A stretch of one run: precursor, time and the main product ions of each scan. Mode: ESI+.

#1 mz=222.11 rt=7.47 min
m/z	rel. int. [%]
222.113	100
178.123	25
158.013	19
98.976	16
116.987	16
140.002	13
58.066	11
119.050	10
134.997	10
180.979	7

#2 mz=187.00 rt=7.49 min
m/z	rel. int. [%]
104.993	100
88.022	65
83.087	9
142.069	4

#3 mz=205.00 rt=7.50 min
m/z	rel. int. [%]
163.969	100
181.980	51
149.024	45
119.979	18
142.035	13
57.071	6
138.056	5
121.967	4
116.054	3
158.964	3

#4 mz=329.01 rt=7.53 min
m/z	rel. int. [%]
98.985	100
174.993	37
176.989	17
252.998	14
104.993	8
251.001	8
247.005	7
289.057	4
329.007	3

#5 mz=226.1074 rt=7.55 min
m/z	rel. int. [%]
60.046	100
226.109	37
90.056	11
140.960	7
208.098	5
107.050	5
114.962	4
147.044	4
160.988	2

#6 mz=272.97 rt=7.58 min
m/z	rel. int. [%]
272.971	100
232.071	38
250.083	20
203.033	8
227.022	7
245.035	7
59.062	6
84.037	4
112.964	4

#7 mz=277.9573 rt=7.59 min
m/z	rel. int. [%]
104.993	100
149.024	24
157.050	14
107.967	3
57.071	3

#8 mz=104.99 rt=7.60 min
m/z	rel. int. [%]
58.066	100
88.077	75
70.066	35
60.082	33
89.084	11
86.061	10
63.983	8
104.993	8

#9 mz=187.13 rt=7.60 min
m/z	rel. int. [%]
104.993	100
187.127	71
88.022	49
83.087	6
105.996	3
169.098	2
142.069	2

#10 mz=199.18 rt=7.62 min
m/z	rel. int. [%]
175.986	100
74.097	43
199.181	40
157.975	33
116.973	17
175.964	14
100.077	13
116.986	11
131.996	11
98.976	9

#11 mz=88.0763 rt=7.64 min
m/z	rel. int. [%]
88.077	100
70.066	23
72.082	14
72.045	7

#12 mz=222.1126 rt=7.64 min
m/z	rel. int. [%]
222.113	100
158.013	45
116.987	34
178.123	28
134.997	28
98.976	26
140.002	20
58.066	14
119.050	13
149.024	10

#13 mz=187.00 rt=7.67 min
m/z	rel. int. [%]
104.993	100
88.022	59
83.086	9
142.069	4

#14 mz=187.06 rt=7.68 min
m/z	rel. int. [%]
187.058	100
104.993	62
88.022	36
83.087	5
142.069	2

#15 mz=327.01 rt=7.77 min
m/z	rel. int. [%]
98.985	100
174.993	56
251.001	22

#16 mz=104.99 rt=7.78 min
m/z	rel. int. [%]
58.066	100
88.077	12
70.066	9
59.070	4
60.082	3

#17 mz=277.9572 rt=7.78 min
m/z	rel. int. [%]
104.993	100
149.024	34
157.050	14
57.071	5
107.968	5

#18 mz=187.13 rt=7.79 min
m/z	rel. int. [%]
104.993	100
187.127	95
88.022	70
83.086	8
105.049	4

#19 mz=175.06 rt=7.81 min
m/z	rel. int. [%]
129.105	100
175.058	18
128.101	9
118.087	6
140.080	3
158.090	3

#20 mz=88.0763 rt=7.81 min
m/z	rel. int. [%]
88.077	100
70.066	24
72.082	14
72.045	7
71.069	1

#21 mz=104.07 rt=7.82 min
m/z	rel. int. [%]
58.066	100
104.071	26
59.070	2

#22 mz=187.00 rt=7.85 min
m/z	rel. int. [%]
104.993	100
88.022	77
83.087	10
142.069	4

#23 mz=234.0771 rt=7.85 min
m/z	rel. int. [%]
234.078	100
144.994	71
217.108	27
112.074	18
173.081	6
88.022	5
210.898	3
155.070	2
107.968	2

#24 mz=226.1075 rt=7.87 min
m/z	rel. int. [%]
60.046	100
226.109	45
90.056	21
107.050	5
190.087	4
208.098	4
160.988	4
147.045	4
114.962	3
72.045	3

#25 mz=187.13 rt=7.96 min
m/z	rel. int. [%]
187.127	100
88.022	73
104.993	55
83.087	8
142.069	4

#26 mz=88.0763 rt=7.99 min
m/z	rel. int. [%]
88.077	100
70.066	24
72.082	11
72.045	7
71.070	1

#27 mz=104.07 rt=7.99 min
m/z	rel. int. [%]
58.066	100
104.071	29
60.082	3

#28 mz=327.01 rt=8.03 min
m/z	rel. int. [%]
98.985	100
174.993	54
251.001	22
327.009	2

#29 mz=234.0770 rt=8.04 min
m/z	rel. int. [%]
234.078	100
144.994	70
217.108	25
112.074	15
173.081	8
210.900	6
88.022	3
179.108	2
101.061	2
193.132	2

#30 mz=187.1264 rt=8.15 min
m/z	rel. int. [%]
187.127	100
88.022	87
104.993	17
83.086	13
105.049	5
142.069	4

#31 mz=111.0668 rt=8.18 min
m/z	rel. int. [%]
70.041	100
111.067	98
95.061	35
69.071	8
55.055	5

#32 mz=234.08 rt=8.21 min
m/z	rel. int. [%]
234.078	100
144.994	57
217.108	25
112.074	14
210.900	7
173.081	6
88.022	3
107.968	2
187.884	1

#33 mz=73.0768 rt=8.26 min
m/z	rel. int. [%]
56.051	100
73.077	56

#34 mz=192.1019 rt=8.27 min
m/z	rel. int. [%]
192.103	100
133.065	18
145.065	16
162.092	10
101.060	9
174.092	8
147.081	7
107.050	6
175.076	5
157.065	4

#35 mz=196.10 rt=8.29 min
m/z	rel. int. [%]
154.978	100
172.989	79
149.973	49
131.962	36
196.098	11
107.050	11
60.045	9
178.087	4
89.061	4
155.982	4

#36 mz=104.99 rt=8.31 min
m/z	rel. int. [%]
58.066	100
88.077	57
60.082	34
70.066	18
61.012	9
86.061	9
69.071	8
67.890	6

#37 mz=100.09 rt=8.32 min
m/z	rel. int. [%]
71.061	100
59.061	54
100.088	19
83.086	9
55.055	4
72.065	3

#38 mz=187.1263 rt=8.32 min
m/z	rel. int. [%]
187.127	100
104.993	87
88.023	85
83.086	16
142.069	5
105.049	3
130.939	2
171.056	2
170.118	2

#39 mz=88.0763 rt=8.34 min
m/z	rel. int. [%]
88.077	100
70.066	22
72.082	15
72.045	6
58.066	4

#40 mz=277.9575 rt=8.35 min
m/z	rel. int. [%]
104.993	100
149.024	26
157.050	12
57.071	4

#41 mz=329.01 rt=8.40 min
m/z	rel. int. [%]
98.985	100
174.993	36
176.990	16
252.998	12
247.005	9
104.993	8
251.001	7

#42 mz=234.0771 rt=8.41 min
m/z	rel. int. [%]
234.078	100
144.994	69
217.107	25
112.074	15
88.023	6
173.082	6
155.071	2
101.061	2
210.900	2
163.004	1

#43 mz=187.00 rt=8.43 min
m/z	rel. int. [%]
104.993	100
88.022	73
83.087	11
143.008	5
105.049	4
186.999	4
62.983	4
142.069	2

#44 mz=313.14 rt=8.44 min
m/z	rel. int. [%]
91.055	100
149.024	53
289.952	41
307.962	18
272.970	9
271.942	7
205.086	5
92.058	4
290.955	4
150.028	3

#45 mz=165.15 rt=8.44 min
m/z	rel. int. [%]
142.035	100
148.127	36
88.107	35
119.020	30
160.046	17
143.037	16
124.025	10
137.030	8
101.009	5
121.976	4

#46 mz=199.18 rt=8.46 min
m/z	rel. int. [%]
175.986	100
157.975	36
74.097	27
199.181	27
116.973	15
116.986	13
98.976	12
131.996	12
134.997	10
100.077	8

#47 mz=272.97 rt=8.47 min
m/z	rel. int. [%]
272.970	100
98.976	11
116.987	9
186.997	7
90.110	6

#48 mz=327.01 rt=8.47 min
m/z	rel. int. [%]
98.985	100
174.993	72
251.001	28
322.936	5
304.928	5
327.009	2

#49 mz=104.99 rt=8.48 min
m/z	rel. int. [%]
58.066	100
88.077	84
70.066	42
69.071	22
60.082	15
86.061	10
53.040	7

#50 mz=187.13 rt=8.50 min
m/z	rel. int. [%]
187.127	100
104.993	88
88.022	73
143.009	13
62.983	9
83.086	8
142.069	5

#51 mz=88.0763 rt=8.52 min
m/z	rel. int. [%]
88.077	100
70.066	22
72.082	14
72.045	8

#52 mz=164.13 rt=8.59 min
m/z	rel. int. [%]
142.035	100
164.129	44
119.020	29
160.046	17
124.025	8
137.030	8
119.979	7
101.009	4
120.102	4
158.964	3

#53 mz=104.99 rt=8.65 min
m/z	rel. int. [%]
88.077	100
58.066	82
70.066	50
60.082	19
80.040	13
50.970	10

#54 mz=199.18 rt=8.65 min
m/z	rel. int. [%]
175.986	100
157.975	37
199.181	28
74.097	24
116.986	19
98.976	17
116.973	17
134.997	14
131.996	13
100.076	9

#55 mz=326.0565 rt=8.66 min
m/z	rel. int. [%]
76.077	100
98.985	31
174.993	17
58.066	11
251.001	7

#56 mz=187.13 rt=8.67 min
m/z	rel. int. [%]
187.127	100
88.023	73
104.993	67
143.008	12
83.086	10
62.983	6
105.049	2
142.069	2

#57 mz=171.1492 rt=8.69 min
m/z	rel. int. [%]
171.150	100
89.072	49
72.045	20
83.087	5
129.994	5
125.108	2
148.944	2
114.962	1

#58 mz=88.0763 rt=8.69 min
m/z	rel. int. [%]
88.077	100
70.066	24
72.082	13
72.045	7

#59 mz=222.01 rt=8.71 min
m/z	rel. int. [%]
158.013	100
116.987	75
98.976	65
140.002	58
134.997	52
180.979	23
198.990	23
176.024	9
149.024	6
153.008	5

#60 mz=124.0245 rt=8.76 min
m/z	rel. int. [%]
119.020	100
101.009	12
111.021	12
120.020	7

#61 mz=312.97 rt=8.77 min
m/z	rel. int. [%]
91.055	100
289.952	85
149.024	47
307.962	37
271.941	14
98.976	9
272.971	5
205.087	5
116.987	4
290.955	4

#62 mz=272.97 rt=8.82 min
m/z	rel. int. [%]
272.971	100
116.986	27
98.976	15
134.997	12
99.969	7
232.977	7
115.847	7
203.034	6

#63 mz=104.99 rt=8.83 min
m/z	rel. int. [%]
88.076	100
58.066	80
70.066	56
60.082	15
67.927	8

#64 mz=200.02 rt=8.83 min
m/z	rel. int. [%]
175.986	100
177.981	54
116.986	35
98.976	34
157.975	34
74.097	31
134.997	30
116.973	20
159.971	18
131.996	14

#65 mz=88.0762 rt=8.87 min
m/z	rel. int. [%]
88.077	100
72.082	24
70.066	22
72.045	8

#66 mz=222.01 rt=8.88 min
m/z	rel. int. [%]
158.013	100
116.987	80
98.976	77
140.002	59
134.997	55
180.979	27
198.990	22
176.024	9
153.008	6
149.024	4

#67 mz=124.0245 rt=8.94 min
m/z	rel. int. [%]
119.020	100
101.009	14
111.021	10
120.021	9

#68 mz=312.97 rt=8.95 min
m/z	rel. int. [%]
289.952	100
91.055	89
307.962	45
149.024	44
271.941	14
98.976	10
116.986	6
272.971	5
290.955	4
205.087	4

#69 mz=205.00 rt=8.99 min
m/z	rel. int. [%]
163.969	100
181.980	56
149.024	27
119.979	19
142.036	18
160.046	4
57.071	3
140.953	3
116.054	3
78.953	3

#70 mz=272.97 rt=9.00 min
m/z	rel. int. [%]
272.971	100
98.976	25
116.987	21
134.997	6
230.001	5
70.904	5

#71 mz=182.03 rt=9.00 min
m/z	rel. int. [%]
116.987	100
98.976	84
134.997	79
158.013	12
140.002	9
153.008	8
136.000	5
117.990	5
99.980	4
56.966	2

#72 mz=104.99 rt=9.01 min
m/z	rel. int. [%]
88.077	100
58.066	59
70.066	54
60.082	8

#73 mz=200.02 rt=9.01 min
m/z	rel. int. [%]
175.986	100
177.981	53
116.987	46
98.976	41
134.997	40
157.975	36
74.098	28
116.973	19
176.986	16
131.996	15

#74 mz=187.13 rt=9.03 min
m/z	rel. int. [%]
187.127	100
88.022	78
104.993	71
129.066	14
83.087	8
142.069	5
60.082	4
105.049	4

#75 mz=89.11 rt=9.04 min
m/z	rel. int. [%]
72.082	100
72.045	16
70.066	13
73.085	3
55.055	2

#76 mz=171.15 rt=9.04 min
m/z	rel. int. [%]
171.150	100
89.072	46
72.045	19
83.086	5
55.055	1
129.994	1
130.933	1
125.108	1
148.945	1

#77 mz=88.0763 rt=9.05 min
m/z	rel. int. [%]
88.077	100
72.082	34
70.066	24
72.045	7
71.070	1

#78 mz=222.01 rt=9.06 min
m/z	rel. int. [%]
158.013	100
116.987	78
98.976	73
134.997	55
140.002	55
180.979	30
198.990	21
176.024	8
153.008	6
149.024	6

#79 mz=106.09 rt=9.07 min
m/z	rel. int. [%]
106.087	100
88.077	95
70.066	65
58.066	13

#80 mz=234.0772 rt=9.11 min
m/z	rel. int. [%]
234.078	100
144.994	69
217.108	24
112.074	20
173.082	5
193.132	3
88.022	3
218.993	2
155.071	2
101.060	1

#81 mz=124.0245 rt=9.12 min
m/z	rel. int. [%]
119.020	100
101.009	12
111.021	11
120.020	9

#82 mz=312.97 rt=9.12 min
m/z	rel. int. [%]
289.952	100
91.055	88
307.962	53
149.024	47
271.941	18
98.976	9
272.970	8
116.987	7
205.087	4
290.955	3

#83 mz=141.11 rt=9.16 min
m/z	rel. int. [%]
116.987	100
112.088	98
134.997	79
98.976	76
85.077	50
98.072	27
119.020	18
117.990	15
136.000	14
99.980	11

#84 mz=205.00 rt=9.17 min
m/z	rel. int. [%]
163.969	100
181.980	52
149.024	35
142.036	23
119.979	20
57.071	5
78.953	4
160.046	4
122.943	4
140.953	4

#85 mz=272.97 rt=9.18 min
m/z	rel. int. [%]
272.971	100
116.987	15
98.977	11
134.997	3
141.846	3
154.036	3
79.044	2
57.025	2
57.992	2

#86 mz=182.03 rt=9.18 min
m/z	rel. int. [%]
116.987	100
98.976	89
134.997	87
158.013	13
153.008	11
140.002	9
117.990	6
136.000	5
99.980	4
56.966	3

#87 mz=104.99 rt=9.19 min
m/z	rel. int. [%]
88.077	100
70.066	67
58.066	23
86.061	5
53.040	3
60.082	3

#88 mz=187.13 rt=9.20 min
m/z	rel. int. [%]
187.127	100
88.023	70
104.993	58
83.087	8
142.069	5
105.049	4
114.056	2
130.940	1

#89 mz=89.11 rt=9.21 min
m/z	rel. int. [%]
72.082	100
72.045	15
70.066	13
55.055	5
73.066	4
73.085	3

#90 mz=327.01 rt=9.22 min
m/z	rel. int. [%]
98.985	100
174.993	58
251.001	24
322.938	11
304.927	8
280.927	3
327.010	3

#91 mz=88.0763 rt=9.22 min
m/z	rel. int. [%]
88.077	100
72.082	39
70.066	25
72.045	8
71.069	1

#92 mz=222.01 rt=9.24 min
m/z	rel. int. [%]
158.013	100
116.987	75
98.976	69
134.997	62
140.003	52
180.979	27
198.990	21
176.024	11
153.008	9
149.024	5

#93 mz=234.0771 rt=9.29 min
m/z	rel. int. [%]
234.078	100
144.994	70
217.108	22
112.074	18
88.022	5
173.081	3
179.108	2
111.045	2
155.072	2

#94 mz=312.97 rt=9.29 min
m/z	rel. int. [%]
91.055	100
289.952	77
149.024	56
307.962	37
271.940	11
272.971	10
98.976	7
205.087	6
116.987	4
290.954	3

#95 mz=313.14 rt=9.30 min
m/z	rel. int. [%]
91.055	100
289.952	72
149.024	59
307.963	31
272.971	18
271.941	12
290.954	6
98.977	6
116.987	5
92.059	4

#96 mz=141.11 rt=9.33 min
m/z	rel. int. [%]
141.114	100
112.088	51
116.987	42
98.976	34
134.997	32
85.077	26
98.072	14
117.990	8
119.020	7
136.000	6

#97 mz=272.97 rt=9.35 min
m/z	rel. int. [%]
272.971	100
212.850	3
116.987	3
256.012	3
98.976	3
267.326	3
57.996	2

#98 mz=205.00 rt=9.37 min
m/z	rel. int. [%]
163.969	100
149.024	55
181.980	50
142.035	27
119.979	20
57.071	6
160.046	4
158.964	4
116.054	4
122.943	2

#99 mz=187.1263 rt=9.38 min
m/z	rel. int. [%]
187.127	100
88.022	84
104.993	56
83.086	10
142.069	5
105.049	2

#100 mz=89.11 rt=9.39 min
m/z	rel. int. [%]
72.082	100
72.045	15
70.066	12
73.085	3

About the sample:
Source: Avena barbata
MS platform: Q Exactive
Preparation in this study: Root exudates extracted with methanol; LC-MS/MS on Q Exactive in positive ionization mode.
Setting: hydroponic culture
Extract: methanol
Time: 12 weeks
Method: positive mode, MS/MS, Q Exactive
Material: root exudate
Study: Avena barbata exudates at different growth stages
